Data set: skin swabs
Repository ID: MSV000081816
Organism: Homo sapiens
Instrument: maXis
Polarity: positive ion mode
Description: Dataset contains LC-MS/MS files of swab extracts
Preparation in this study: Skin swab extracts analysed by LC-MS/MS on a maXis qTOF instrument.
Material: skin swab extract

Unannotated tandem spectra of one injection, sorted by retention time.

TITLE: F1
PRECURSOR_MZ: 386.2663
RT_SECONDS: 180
# Mass	RelativeIntensity (%)
89.0608	31
133.0775	16
147.1078	23
170.0838	13
191.1232	27
223.0909	13
235.1531	12
241.1291	15
253.1691	18
256.9348	3
267.1786	12
306.1921	14
311.1577	5
311.6736	18
312.1715	23
326.2256	14
359.1317	15
364.7154	19
366.2232	15
367.2188	18
368.2325	13
369.2484	100
370.2395	20
371.2500	13
378.2058	13
380.2341	15
381.2224	15
386.2674	6

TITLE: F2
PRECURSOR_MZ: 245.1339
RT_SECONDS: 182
# Mass	RelativeIntensity (%)
97.1045	56
125.0964	77
189.1168	61
191.1403	16
227.1262	100
229.1391	29

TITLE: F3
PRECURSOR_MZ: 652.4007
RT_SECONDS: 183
# Mass	RelativeIntensity (%)
89.0592	12
131.0792	17
133.0865	61
164.9254	14
177.1147	63
181.0990	19
191.0921	17
219.1231	21
221.1367	21
227.1100	12
228.1216	25
246.8800	12
248.1067	12
367.1914	14
391.1022	14
458.2932	12
466.2496	16
598.2927	12
602.0239	19
624.3206	13
635.3798	100
636.3918	21
641.6859	14
648.4996	18
649.3488	30
649.6935	18
650.3131	12
650.3698	24

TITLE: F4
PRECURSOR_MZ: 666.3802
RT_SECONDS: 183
# Mass	RelativeIntensity (%)
103.0394	25
163.0995	11
167.1169	10
175.0989	18
177.1111	20
187.1418	17
188.1023	12
220.1560	10
235.1168	11
251.1675	12
261.1525	12
270.3170	10
286.9875	10
293.1711	13
349.9758	10
352.0469	11
419.1876	11
471.1927	10
475.9951	14
506.5644	10
557.2842	12
622.0287	100
623.0312	24
623.0652	13
649.3730	63
650.3535	23
663.3363	10
664.6834	12

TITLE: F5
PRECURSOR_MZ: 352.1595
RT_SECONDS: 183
# Mass	RelativeIntensity (%)
121.0405	13
121.0817	19
127.0472	18
131.9528	15
132.0803	18
150.1124	20
151.0743	11
188.0727	17
189.0967	15
207.0839	5
232.1090	18
239.1476	12
244.1480	12
269.1887	15
289.2303	11
299.1789	21
311.1165	25
315.2238	3
316.0655	24
318.2132	22
335.1355	100
336.1344	30
344.1745	28
350.2258	9
352.1617	26

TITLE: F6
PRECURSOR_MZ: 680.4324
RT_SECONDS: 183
# Mass	RelativeIntensity (%)
89.0651	42
102.0560	41
106.0480	37
175.1155	35
223.1579	37
243.0787	38
290.7077	38
302.1234	35
325.7163	44
332.1615	43
356.1954	48
386.3876	51
403.2681	36
431.2034	56
518.2657	71
541.7878	41
590.3477	45
612.3457	49
613.7789	39
615.6584	47
635.3820	47
663.3953	35
673.8587	66
677.5832	45
678.0207	46
678.3425	69
678.8537	51
680.4374	100

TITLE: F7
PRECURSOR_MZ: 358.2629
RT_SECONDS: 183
# Mass	RelativeIntensity (%)
86.0936	34
123.1148	34
131.0751	22
136.0719	40
198.0433	13
199.1786	70
200.1936	30
202.1167	22
224.1663	29
227.1759	100
228.1716	23
229.0659	28
230.0050	23
239.1262	19
245.1860	17
265.1792	33
286.0275	17
297.2082	16
305.1518	8
306.1848	20
313.1936	33
324.2225	19
339.0540	40
342.0573	16
351.2359	30
353.1501	18
358.2624	19

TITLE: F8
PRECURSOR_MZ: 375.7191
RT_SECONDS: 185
# Mass	RelativeIntensity (%)
89.0608	77
90.0627	21
133.0891	84
151.0953	17
177.0949	24
185.1681	25
186.0808	20
189.9551	16
204.1191	75
220.1561	27
244.1130	24
265.1553	19
279.7022	15
283.1723	51
286.2041	24
292.1726	100
292.2169	33
293.1802	16
294.1829	16
306.1894	33
334.1745	31
336.2041	58
339.2402	18
350.2203	17
354.0733	19
358.1914	21
360.2017	23
361.1340	16

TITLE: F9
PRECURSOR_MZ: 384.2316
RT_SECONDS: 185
# Mass	RelativeIntensity (%)
89.0617	100
173.1034	28
177.1160	24
191.1254	31
199.1746	22
204.1257	32
228.1269	26
235.1425	41
250.9960	23
257.1201	23
264.1814	40
269.1115	38
274.1661	25
295.2042	38
305.1502	20
306.2013	36
307.1051	24
322.7054	24
330.1523	34
337.1943	25
350.2248	20
360.1518	23
360.1762	31
367.1746	24
375.7304	67
376.2286	28
376.7333	20
382.6611	32

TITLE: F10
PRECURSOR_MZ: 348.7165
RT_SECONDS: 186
# Mass	RelativeIntensity (%)
89.0602	95
102.0687	19
103.0399	24
133.0884	100
134.0945	29
142.9456	17
146.0918	16
148.0585	12
163.0904	26
177.1115	42
195.1232	12
201.9338	12
203.1242	18
219.1222	14
221.1238	15
221.1496	25
222.1420	12
230.9875	15
265.1650	12
283.1720	15
284.0208	19
287.1972	20
289.1036	16
305.8381	13
320.1600	13
331.1507	17
340.2128	14
347.2037	13

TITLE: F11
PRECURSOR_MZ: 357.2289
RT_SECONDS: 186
# Mass	RelativeIntensity (%)
89.0623	19
103.0377	28
103.0735	23
117.1087	26
131.0738	21
133.0854	46
139.0749	24
166.0966	36
168.0902	24
170.0593	18
175.0913	37
175.1502	29
177.1113	71
178.1135	21
188.1455	24
199.1319	59
239.1425	25
254.1377	23
259.1752	20
260.0609	23
265.1474	22
299.1220	26
305.1547	25
318.1943	19
340.2054	100
340.7145	34
341.2074	18
351.1969	26

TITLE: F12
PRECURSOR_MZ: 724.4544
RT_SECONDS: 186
# Mass	RelativeIntensity (%)
120.0834	100
144.0777	52
177.1064	80
189.1278	60
216.0979	70
226.1172	48
319.1343	53
336.2114	54
341.1425	48
394.2451	71
419.1513	63
429.8566	55
484.3093	48
485.1729	48
589.0674	60
590.8209	80
617.8322	70
626.2992	59
661.3133	57
668.1282	53
679.4290	66
691.8459	60
703.8544	59
706.4208	82
720.8233	58
721.3607	50
721.7245	77
721.8412	72

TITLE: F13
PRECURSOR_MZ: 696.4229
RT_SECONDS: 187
# Mass	RelativeIntensity (%)
89.0581	50
131.0713	43
131.0870	46
133.0875	62
134.0937	40
167.0901	53
169.0941	56
179.1298	35
186.1283	36
211.1466	38
235.1142	43
298.0834	41
445.1804	47
455.1182	42
469.0761	36
513.2314	45
577.6976	39
614.3117	41
668.9863	43
679.3945	82
680.4106	42
681.0028	46
682.2990	38
689.0427	49
692.6876	51
693.3902	74
693.9327	100
694.8636	39

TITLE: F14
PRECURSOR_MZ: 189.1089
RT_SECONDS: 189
# Mass	RelativeIntensity (%)
97.1017	8
107.0854	8
125.0967	32
126.0993	2
143.1051	7
149.1371	3
153.0895	4
166.9789	3
171.1025	100
172.0368	3
172.1045	5
181.1404	3

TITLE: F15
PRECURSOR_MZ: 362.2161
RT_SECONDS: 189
# Mass	RelativeIntensity (%)
87.0553	5
89.0607	100
102.0703	18
105.0712	6
111.0724	8
117.0895	5
133.0886	75
151.0947	6
157.0886	8
177.0851	5
177.1120	18
178.1163	14
191.0938	5
193.0457	22
194.0521	10
199.1292	7
221.1395	23
237.1280	6
238.0803	6
241.1528	7
256.0478	5
265.1634	11
279.2097	5
283.1446	5
309.1927	5
340.2024	6
346.2356	6
360.2163	7

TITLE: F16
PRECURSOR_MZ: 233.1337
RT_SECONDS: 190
# Mass	RelativeIntensity (%)
101.0567	24
111.0477	25
129.0551	61
132.0215	6
148.0064	8
197.1254	8
215.1286	100
216.1383	37
217.8013	14

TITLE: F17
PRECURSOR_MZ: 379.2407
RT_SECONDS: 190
# Mass	RelativeIntensity (%)
97.0655	22
103.0404	66
105.0635	24
121.0822	19
133.0918	37
135.0933	20
147.1104	29
173.0816	25
175.0956	18
177.1169	100
220.1367	20
221.1395	24
222.1489	21
265.1722	21
267.1811	19
324.1741	15
326.8787	27
340.2083	21
341.1808	20
345.1603	24
361.1817	12
362.2343	18
363.3166	19
367.1875	17
373.2123	23
377.1909	16
377.2047	20

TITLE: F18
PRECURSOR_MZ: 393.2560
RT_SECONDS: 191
# Mass	RelativeIntensity (%)
89.0624	81
91.0527	56
101.0592	34
133.0900	49
145.0544	37
159.0874	72
164.0956	51
191.0900	65
211.1426	46
227.1420	27
229.1154	40
231.1744	66
233.1639	40
241.0223	61
272.9708	19
274.9236	70
292.1670	20
316.1530	39
329.1064	40
329.1726	62
354.7819	24
357.1004	70
359.2061	37
376.2471	30
377.1477	34
391.1855	100
391.2822	46
391.6897	58

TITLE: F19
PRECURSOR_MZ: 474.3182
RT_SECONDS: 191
# Mass	RelativeIntensity (%)
129.1072	41
132.1013	33
148.0329	48
193.0851	32
201.1355	40
249.1720	42
256.0913	30
259.1448	31
267.2125	37
268.1608	48
269.1412	42
272.1626	43
300.1548	26
326.1767	46
329.2008	36
344.1748	45
345.1941	26
355.2141	29
366.1557	27
379.6978	33
384.2420	31
424.7720	47
429.1518	27
430.0248	35
455.3099	27
456.2144	56
457.3013	100
471.3156	37

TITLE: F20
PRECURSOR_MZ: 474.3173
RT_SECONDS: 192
# Mass	RelativeIntensity (%)
133.0860	22
143.1054	11
146.1325	11
147.1013	24
148.1073	13
169.1022	13
191.1225	13
201.1214	12
203.1302	13
205.1037	15
224.9527	12
228.1161	12
235.1532	19
269.1413	16
270.1404	10
279.1739	16
282.1374	12
295.2243	11
337.2260	11
415.9930	11
434.3204	12
436.1600	16
444.2252	13
445.1447	15
457.3001	100
458.3101	13
472.2521	19
472.3198	21

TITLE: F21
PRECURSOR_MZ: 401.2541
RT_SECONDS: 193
# Mass	RelativeIntensity (%)
89.0601	99
101.0617	20
120.0844	16
133.0870	100
135.1061	16
175.0980	14
177.1092	23
196.1253	15
210.1138	36
221.1368	39
232.1301	26
243.1520	24
244.1501	15
254.1365	27
276.1496	15
325.2151	22
331.2229	17
362.2290	14
383.2648	74
384.2338	84
384.7350	77
385.2063	15
385.2496	25
386.2820	16
392.7487	49
393.2390	32
395.2236	39
395.7134	15

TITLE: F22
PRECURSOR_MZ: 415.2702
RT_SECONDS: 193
# Mass	RelativeIntensity (%)
89.0594	100
103.0427	24
133.0839	68
146.0618	20
151.1055	26
157.0887	33
162.1127	21
173.0847	31
179.1179	33
185.1474	33
196.1256	31
221.1395	40
226.1050	28
246.9795	20
279.2049	33
284.2046	35
305.1679	22
309.1842	26
313.0753	32
335.1878	31
345.1368	19
349.1206	26
351.1839	25
355.1714	25
371.0612	22
395.1677	25
413.1941	27
413.7119	25

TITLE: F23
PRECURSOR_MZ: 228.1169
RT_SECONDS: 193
# Mass	RelativeIntensity (%)
93.0699	75
121.1057	86
129.0728	93
129.9463	28
131.0820	60
145.9301	51
181.1254	100
181.9605	19
186.9758	93
206.8951	25
209.1214	81
211.1256	64
211.2111	47

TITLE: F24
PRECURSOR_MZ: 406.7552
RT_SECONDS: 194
# Mass	RelativeIntensity (%)
87.0484	11
103.0419	24
133.0891	28
134.0875	9
147.1026	9
148.0820	10
157.0961	14
160.1118	7
165.0759	12
193.0336	7
193.0691	8
206.1150	7
272.2011	10
276.0912	6
283.8520	5
293.1385	7
309.1844	12
325.2281	9
346.2033	6
351.2071	10
352.0555	9
352.1201	8
362.2419	6
374.7175	7
389.1715	10
399.7389	9
404.1727	9
405.2471	100

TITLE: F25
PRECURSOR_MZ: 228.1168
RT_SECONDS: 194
# Mass	RelativeIntensity (%)
114.0555	100
121.1054	62
147.1120	88
155.0262	18
182.0155	75
184.1679	77
186.9534	46
198.0940	89
213.1114	23
213.1919	66

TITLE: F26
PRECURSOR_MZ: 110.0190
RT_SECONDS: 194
# Mass	RelativeIntensity (%)
89.5019	24
97.5160	77
98.5128	100
98.5991	9

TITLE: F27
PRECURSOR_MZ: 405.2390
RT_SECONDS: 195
# Mass	RelativeIntensity (%)
89.0601	31
99.0466	6
102.0692	6
130.0845	6
133.0850	42
146.0901	8
150.0236	5
155.1168	8
177.1127	29
178.1151	8
193.0496	100
194.0535	6
198.1123	5
221.1420	14
235.1151	5
237.0758	32
238.0806	9
243.1480	6
256.1116	4
266.1697	4
279.0781	4
340.1905	4
350.8120	5
353.2215	5
376.2447	7
387.1648	29
388.1688	10
405.2416	59

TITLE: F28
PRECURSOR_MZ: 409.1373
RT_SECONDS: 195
# Mass	RelativeIntensity (%)
87.0414	42
89.0491	23
89.0637	29
103.0403	85
117.0932	23
127.1017	38
131.0714	60
133.0859	78
133.1199	39
138.0301	28
166.1186	34
177.1143	100
191.1029	40
199.1235	26
217.1067	23
233.1512	32
237.1414	25
243.1541	28
254.1431	34
264.1425	28
265.1609	27
294.2016	31
320.1859	24
331.1227	24
338.2303	29
347.1867	24
373.7415	28
391.1641	24

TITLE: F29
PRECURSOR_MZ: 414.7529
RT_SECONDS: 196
# Mass	RelativeIntensity (%)
89.0611	48
103.0397	8
117.0931	14
133.0867	96
146.0944	6
155.0983	8
177.1129	100
199.1269	6
209.1069	7
219.1280	7
221.1399	42
228.1296	9
243.1516	17
247.1022	6
265.1613	16
272.1581	6
276.1572	6
276.1990	6
310.1918	7
353.2213	6
362.2147	10
384.2467	9
384.7314	6
397.2435	15
397.7123	7
406.2484	40
406.7532	14
407.2486	9

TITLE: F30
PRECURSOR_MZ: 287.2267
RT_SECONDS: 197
# Mass	RelativeIntensity (%)
89.0648	18
121.0793	13
123.0895	14
184.1716	100
194.1951	9
197.0811	12
223.0882	10
227.0201	15
231.9684	3
269.0922	10
271.1303	7
271.1587	12
271.1815	18
287.2243	30
